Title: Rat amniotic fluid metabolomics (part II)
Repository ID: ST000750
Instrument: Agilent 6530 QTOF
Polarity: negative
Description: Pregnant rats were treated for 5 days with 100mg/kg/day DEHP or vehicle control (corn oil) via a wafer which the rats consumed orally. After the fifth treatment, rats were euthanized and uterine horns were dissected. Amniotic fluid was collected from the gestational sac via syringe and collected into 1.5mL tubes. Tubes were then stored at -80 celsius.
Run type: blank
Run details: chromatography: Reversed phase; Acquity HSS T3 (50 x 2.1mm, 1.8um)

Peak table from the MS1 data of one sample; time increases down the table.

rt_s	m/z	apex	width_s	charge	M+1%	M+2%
29	777.317	1.6e3	2	-	-	-
29	712.336	1.5e3	2	-	-	-
30	618.858	6.0e3	2	-	-	-
30	646.855	6.0e3	3	1	53	57
30	500.919	5.7e3	3	-	-	-
30	620.854	5.4e3	3	-	-	-
30	406.911	5.3e3	3	-	-	-
30	762.831	5.1e3	2	-	-	-
30	760.836	4.8e3	3	-	-	-
30	761.836	4.3e3	2	-	-	-
30	292.931	3.5e3	3	-	-	-
30	501.921	3.5e3	3	-	-	-
30	266.927	2.0e3	3	-	-	-
30	835.798	2.0e3	2	-	-	-
30	115.990	1.9e3	4	-	-	-
30	649.849	1.7e3	2	-	-	-
30	114.989	1.0e4	5	-	-	-
30	600.860	8.9e3	2	-	-	-
30	616.843	6.8e3	5	1	24	-
30	276.957	5.0e3	3	-	-	-
30	602.872	4.7e3	2	-	-	-
30	584.882	4.2e3	4	-	-	-
30	714.838	3.9e3	5	-	-	-
30	246.960	3.1e3	3	-	-	-
30	732.826	3.1e3	3	-	-	-
30	574.860	2.5e3	5	-	-	-
30	731.824	2.0e3	3	-	-	-
30	754.826	1.9e3	5	-	-	-
30	116.987	1.8e3	4	-	-	-
30	755.830	1.6e3	2	-	-	-
30	745.842	1.5e3	4	-	-	-
30	869.808	1.4e3	2	-	-	-
31	622.855	9.9e3	2	-	-	-
31	372.901	9.6e3	2	-	-	-
31	736.835	5.4e3	2	-	-	-
31	556.879	5.3e3	2	-	-	-
31	454.927	5.2e3	2	-	-	-
31	624.863	4.0e3	2	-	-	-
31	820.810	2.9e3	2	-	-	-
31	706.832	2.7e3	3	-	-	-
31	738.834	2.3e3	3	-	-	-
31	744.848	1.6e3	3	-	-	-
31	989.786	1.6e3	3	-	-	-
31	508.875	1.0e4	2	1	16	-
31	576.862	1.0e4	2	-	-	-
31	690.844	6.2e3	3	-	-	-
31	494.903	4.9e3	2	-	-	-
31	630.876	4.3e3	4	-	-	-
31	804.825	3.2e3	3	-	-	-
31	796.813	2.6e3	3	-	-	-
31	842.809	2.4e3	2	-	-	-
31	874.814	2.0e3	3	-	-	-
32	786.840	1.1e4	2	-	-	-
32	431.930	5.5e3	2	-	-	-
32	462.880	5.4e3	2	-	-	-
32	870.810	4.8e3	2	-	-	-
32	394.890	4.6e3	5	-	-	-
32	848.817	4.4e3	3	-	-	-
32	886.799	3.1e3	3	-	-	-
32	698.861	2.9e3	2	-	-	-
32	750.820	2.6e3	4	-	-	-
32	984.792	2.5e3	2	-	-	-
32	327.065	1.9e3	2	-	-	-
32	128.959	5.6e3	2	-	-	-
32	814.800	3.7e3	4	-	-	-
32	934.788	3.6e3	4	-	-	-
32	818.816	2.5e3	3	-	-	-
33	240.929	8.9e3	3	-	-	-
33	352.912	5.1e3	2	-	-	-
33	216.937	4.7e3	3	-	-	-
33	284.924	3.5e3	2	-	-	-
33	199.069	8.1e3	2	-	-	-
33	170.943	8.0e3	2	-	-	-
33	393.004	7.9e3	2	-	-	-
33	230.900	7.7e3	2	-	-	-
33	414.987	7.1e3	2	-	-	-
33	351.017	6.7e3	2	-	-	-
33	450.962	3.3e3	3	-	-	-
33	131.082	3.1e3	3	-	-	-
33	329.035	2.5e3	2	-	-	-
33	416.984	2.4e3	2	-	-	-
34	172.021	2.3e3	3	-	-	-
34	191.994	1.9e3	3	-	-	-
35	222.049	4.4e3	3	-	-	-
35	155.064	1.5e3	2	-	-	-
35	296.887	5.5e3	2	-	-	-
35	238.929	4.1e3	2	-	-	-
35	356.842	2.5e3	2	-	-	-
35	348.817	1.6e3	3	-	-	-
35	306.830	1.6e3	2	-	-	-
37	110.862	5.6e3	2	-	-	-
39	680.015	1.7e3	4	-	-	-
40	986.163	2.7e3	5	-	-	-
40	817.125	7.1e3	4	1	29	-
40	839.107	4.5e3	3	-	-	-
40	833.095	3.1e3	4	-	-	-
40	666.058	2.8e3	4	-	-	-
40	861.101	2.5e3	3	-	-	-
40	688.044	1.8e3	4	-	-	-
41	979.164	8.2e3	4	1	40	-
41	985.174	5.9e3	2	-	-	-
41	644.078	4.4e3	5	-	-	-
41	747.062	2.8e3	3	-	-	-
41	763.040	1.9e3	5	-	-	-
41	841.135	1.0e4	4	1	30	-
41	112.986	6.3e3	4	-	-	-
41	863.117	4.4e3	3	-	-	-
41	879.086	2.2e3	2	-	-	-
41	995.136	2.0e3	4	-	-	-
42	629.106	5.3e3	3	1	18	-
42	310.931	1.9e3	3	-	-	-
42	741.058	4.3e3	4	-	-	-
42	209.023	3.0e3	2	-	-	-
42	96.931	2.8e3	3	-	-	-
42	659.051	2.8e3	3	-	-	-
42	719.079	1.7e3	3	-	-	-
43	725.089	1.0e4	3	-	-	-
43	344.956	4.0e3	2	-	-	-
43	608.133	3.4e3	3	-	-	-
43	703.105	2.5e3	3	-	-	-
43	773.164	2.4e3	4	1	38	-
43	974.156	2.0e3	13	-	-	-
43	623.103	4.8e3	3	1	28	-
43	363.034	4.0e3	3	-	-	-
44	972.137	4.9e3	12	-	-	-
44	983.132	1.8e3	8	-	-	-
45	390.056	7.3e3	3	-	-	-
45	391.051	4.3e3	3	1	14	-
45	950.155	3.1e3	11	-	-	-
45	112.938	1.6e3	3	-	-	-
45	606.449	1.6e3	3	-	-	-
45	938.202	1.5e3	9	1	47	-
46	645.093	6.7e3	3	-	-	-
46	959.172	6.0e3	10	1	34	37
46	658.065	5.7e3	3	1	41	-
46	647.083	4.0e3	3	-	-	-
46	951.165	3.2e3	11	1	50	-
46	922.229	2.9e3	8	-	-	-
46	157.014	2.5e3	3	-	-	-
46	981.147	2.4e3	10	1	45	-
46	482.095	2.3e3	3	-	-	-
46	961.156	2.2e3	8	1	53	-
46	168.024	2.1e3	3	-	-	-
46	166.016	1.8e3	3	-	-	-
46	670.051	1.7e3	3	-	-	-
46	314.068	9.5e3	3	-	-	-
46	146.983	6.8e3	3	-	-	-
46	913.208	5.9e3	7	1	35	14
46	344.998	4.7e3	3	-	-	-
46	352.998	4.0e3	3	-	-	-
46	665.090	2.8e3	3	-	-	-
46	741.078	1.8e3	3	1	33	-
46	357.003	1.6e3	3	-	-	-
47	973.148	4.3e3	12	-	-	-
47	988.115	1.6e3	13	-	-	-
48	294.048	4.1e3	3	-	-	-
48	556.992	3.5e3	4	1	18	-
48	669.029	2.4e3	6	1	50	-
48	773.166	1.7e3	9	-	-	-
48	96.931	7.9e3	15	-	-	-
48	254.939	3.5e3	8	-	-	-
48	104.982	2.7e3	4	-	-	-
48	247.048	1.6e3	4	-	-	-
49	315.005	1.0e4	8	-	-	-
49	69.002	4.3e3	3	-	-	-
49	352.958	3.7e3	4	1	17	-
49	304.894	1.5e3	3	-	-	-
49	253.051	1.5e3	4	-	-	-
49	165.968	5.0e3	5	-	-	-
49	306.893	2.0e3	4	-	-	-
49	741.062	1.6e3	8	1	33	-
49	330.003	1.4e3	3	-	-	-
50	308.056	3.0e3	5	-	-	-
50	486.036	3.0e3	5	1	36	-
50	225.969	2.9e3	3	-	-	-
50	659.050	2.9e3	8	-	-	-
50	464.052	2.3e3	5	-	-	-
50	255.982	2.0e3	4	-	-	-
50	372.063	1.9e3	3	-	-	-
50	502.010	1.8e3	5	-	-	-
50	112.899	1.8e3	15	-	-	-
50	125.970	1.5e3	4	-	-	-
50	143.990	1.5e3	4	-	-	-
50	665.066	6.5e3	14	1	27	-
50	185.951	4.8e3	5	-	-	-
50	296.020	3.8e3	3	-	-	-
50	466.040	3.5e3	6	-	-	-
50	480.024	2.3e3	5	-	-	-
50	444.956	2.0e3	4	-	-	-
50	352.013	1.8e3	3	-	-	-
50	187.949	1.6e3	3	-	-	-
51	350.980	5.0e3	10	-	-	-
51	985.167	2.2e3	8	-	-	-
51	112.002	9.1e3	5	-	-	-
51	410.997	7.8e3	6	-	-	-
51	658.042	7.4e3	8	-	-	-
51	189.977	6.8e3	4	-	-	-
51	320.019	1.9e3	6	-	-	-
51	681.036	1.8e3	9	-	-	-
52	116.032	3.8e3	6	-	-	-
53	148.940	4.8e3	12	-	-	-
53	112.947	4.4e3	8	-	-	-
53	220.969	3.8e3	9	-	-	-
53	358.003	3.1e3	5	-	-	-
53	233.031	2.6e3	10	-	-	-
53	392.965	2.3e3	4	-	-	-
53	370.982	1.7e3	6	-	-	-
53	747.072	1.7e3	8	-	-	-
53	194.954	1.5e3	5	-	-	-
53	100.987	7.3e3	5	-	-	-
53	341.968	5.6e3	5	-	-	-
53	176.992	3.3e3	7	-	-	-
53	432.980	2.7e3	10	-	-	-
53	680.025	1.8e3	9	-	-	-
54	115.996	5.3e3	5	-	-	-
54	494.163	2.4e3	4	1	33	-
54	252.937	1.7e3	8	-	-	-
54	209.021	1.5e3	11	-	-	-
54	118.996	1.0e4	10	1	7	-
54	243.019	8.7e3	5	1	18	-
54	204.992	5.8e3	4	-	-	-
54	638.118	3.7e3	5	-	-	-
54	281.006	2.7e3	2	-	-	-
54	258.955	2.4e3	7	-	-	-
55	346.014	9.2e3	4	-	-	-
55	180.021	3.8e3	3	-	-	-
55	489.061	2.4e3	4	-	-	-
55	455.972	2.0e3	11	-	-	-
55	511.048	1.5e3	4	-	-	-
55	216.972	4.9e3	7	-	-	-
55	514.048	2.5e3	4	-	-	-
55	296.020	2.4e3	6	-	-	-
55	826.441	1.6e3	3	1	44	-
56	114.966	1.0e4	4	-	-	-
56	160.020	5.7e3	6	-	-	-
56	318.004	3.6e3	5	1	30	-
56	817.134	2.9e3	10	1	30	-
56	197.023	2.1e3	3	-	-	-
56	795.151	6.3e3	14	1	33	13
56	497.029	5.9e3	11	1	24	13
56	525.023	4.2e3	5	1	25	27
56	519.013	3.4e3	6	1	31	-
56	148.001	1.8e3	11	-	-	-
56	262.970	1.7e3	2	-	-	-
57	503.039	9.6e3	8	1	26	-
57	306.992	6.5e3	6	-	-	-
57	150.985	4.3e3	9	-	-	-
57	333.051	3.4e3	10	-	-	-
57	173.997	2.8e3	2	-	-	-
57	187.959	2.8e3	5	-	-	-
57	811.120	2.6e3	13	1	35	-
57	833.103	2.2e3	9	1	42	-
57	444.960	1.8e3	5	-	-	-
57	374.983	1.6e3	8	-	-	-
57	346.993	9.6e3	4	1	14	-
57	188.004	7.2e3	4	-	-	-
57	391.007	3.6e3	9	-	-	-
57	268.984	3.1e3	5	-	-	-
57	341.961	2.5e3	3	-	-	-
57	355.029	2.1e3	5	-	-	-
57	709.033	1.9e3	12	1	31	-
58	325.000	1.0e4	5	1	16	-
58	69.002	5.2e3	4	-	-	-
58	515.033	5.0e3	4	1	21	-
58	146.985	3.5e3	4	-	-	-
58	294.969	3.1e3	8	-	-	-
58	601.017	2.1e3	10	1	30	-
58	537.008	1.8e3	5	-	-	-
58	340.972	1.6e3	6	-	-	-
58	185.014	1.6e3	7	-	-	-
58	133.010	5.7e3	5	-	-	-
58	384.991	3.7e3	6	-	-	-
58	693.063	3.6e3	7	-	-	-
58	687.051	3.2e3	14	1	32	-
58	469.007	2.5e3	6	1	32	-
58	462.992	2.2e3	7	-	-	-
58	877.077	1.7e3	5	1	41	37
58	826.083	1.6e3	10	-	-	-
59	182.975	4.2e3	7	-	-	-
59	540.996	3.5e3	7	1	27	-
59	861.101	1.7e3	6	1	49	-
59	547.009	9.8e3	5	1	23	21
59	372.969	7.5e3	6	1	19	-
59	562.985	3.1e3	5	1	22	-
59	715.048	2.7e3	5	1	33	-
59	123.976	2.4e3	8	-	-	-
59	731.019	1.8e3	5	1	30	-
60	414.951	3.8e3	7	1	19	-
60	737.034	3.6e3	4	1	36	-
60	533.974	3.5e3	8	-	-	-
60	623.000	2.6e3	5	1	29	20
60	839.119	2.0e3	9	-	-	-
60	454.969	2.0e3	7	-	-	-
60	855.089	2.0e3	7	-	-	-
60	739.049	1.7e3	3	-	-	-
60	702.013	1.4e3	6	-	-	-
60	571.010	6.2e3	4	1	22	-
60	202.964	3.5e3	7	-	-	-
60	564.996	2.9e3	4	1	25	-
60	695.077	2.9e3	5	1	27	-
60	579.031	1.4e3	6	-	-	-
61	286.930	6.3e3	6	1	10	-
61	396.964	4.0e3	4	-	-	-
61	586.984	2.0e3	4	-	-	-
61	717.063	2.0e3	5	-	-	-
61	402.974	4.6e3	4	1	19	-
61	226.935	4.2e3	6	-	-	-
61	415.024	2.7e3	3	-	-	-
61	595.008	2.1e3	5	-	-	-
61	592.993	1.8e3	4	-	-	-
61	416.949	1.5e3	7	-	-	-
61	500.949	1.5e3	4	-	-	-
62	310.931	3.1e3	3	-	-	-
62	234.966	2.3e3	7	-	-	-
62	557.975	1.6e3	4	-	-	-
62	506.064	1.5e3	3	-	-	-
62	437.008	1.5e3	3	-	-	-
63	605.156	5.2e3	7	1	27	-
63	329.036	4.5e3	14	-	-	-
63	310.970	1.9e3	3	-	-	-
64	307.031	4.6e3	4	-	-	-
64	411.035	4.5e3	14	-	-	-
64	351.020	2.5e3	14	-	-	-
64	331.027	2.5e3	3	-	-	-
64	627.136	2.4e3	9	-	-	-
65	73.030	9.8e3	4	-	-	-
65	229.033	8.8e3	5	1	9	-
65	257.028	7.2e3	4	-	-	-
65	236.971	3.6e3	5	-	-	-
65	185.008	3.2e3	5	-	-	-
65	176.975	2.9e3	5	-	-	-
65	196.959	1.7e3	5	-	-	-
65	658.066	1.4e3	10	1	51	-
66	174.977	8.9e3	5	-	-	-
66	113.023	5.5e3	7	-	-	-
66	171.009	3.7e3	5	-	-	-
66	99.009	1.7e3	4	-	-	-
66	69.035	1.5e3	6	-	-	-
67	188.001	7.4e3	5	-	-	-
67	433.016	2.3e3	15	-	-	-
67	393.008	1.6e3	7	-	-	-
67	268.044	3.1e3	10	-	-	-
67	215.034	3.0e3	14	-	-	-
67	148.033	2.4e3	4	-	-	-
67	218.987	1.6e3	4	-	-	-
68	389.051	5.3e3	14	1	19	-
68	218.984	1.7e3	7	-	-	-
68	342.043	1.6e3	3	-	-	-
69	131.036	1.4e3	7	-	-	-
69	187.994	6.4e3	4	-	-	-
70	486.071	1.7e3	7	1	37	-
70	218.066	2.7e3	6	-	-	-
70	308.097	2.5e3	5	-	-	-
70	288.878	2.4e3	4	-	-	-
70	480.055	1.7e3	6	-	-	-
70	298.008	1.6e3	5	-	-	-
70	308.037	1.6e3	10	-	-	-
71	196.023	9.6e3	6	1	13	-
71	280.063	9.5e3	5	-	-	-
71	247.986	7.7e3	5	-	-	-
71	164.012	7.6e3	5	-	-	-
71	337.020	3.5e3	5	-	-	-
71	430.084	2.8e3	3	1	28	-
71	290.874	2.7e3	3	-	-	-
71	226.012	2.3e3	4	-	-	-
71	391.068	2.0e3	3	-	-	-
71	295.034	1.7e3	3	-	-	-
71	133.050	3.6e3	7	-	-	-
71	166.010	3.1e3	5	-	-	-
71	331.090	2.8e3	6	-	-	-
71	495.021	2.6e3	6	1	35	-
71	341.032	1.9e3	5	-	-	-
71	339.017	1.6e3	4	-	-	-
71	347.039	1.6e3	4	-	-	-
72	302.039	1.7e3	5	-	-	-
72	399.005	1.7e3	4	-	-	-
73	147.024	2.9e3	3	-	-	-
73	209.065	1.6e3	27	-	-	-
73	293.085	2.7e3	8	-	-	-
73	218.991	1.8e3	7	-	-	-
74	115.004	2.7e3	4	-	-	-
74	374.116	1.8e3	4	-	-	-
74	208.975	4.4e3	23	1	10	-
74	188.003	3.4e3	4	-	-	-
74	88.041	2.4e3	4	-	-	-
75	160.061	6.9e3	5	-	-	-
75	342.000	2.1e3	3	-	-	-
75	350.039	1.5e3	10	-	-	-
75	155.014	2.7e3	9	-	-	-
75	404.127	2.4e3	4	-	-	-
76	405.112	1.6e3	6	-	-	-
76	316.039	1.6e3	4	-	-	-
77	248.053	9.7e3	8	-	-	-
77	229.033	5.2e3	4	-	-	-
77	300.016	3.2e3	8	-	-	-
77	360.069	1.5e3	5	-	-	-
77	238.025	8.2e3	7	-	-	-
77	185.008	3.8e3	5	-	-	-
77	188.054	2.1e3	3	-	-	-
77	310.024	1.8e3	8	-	-	-
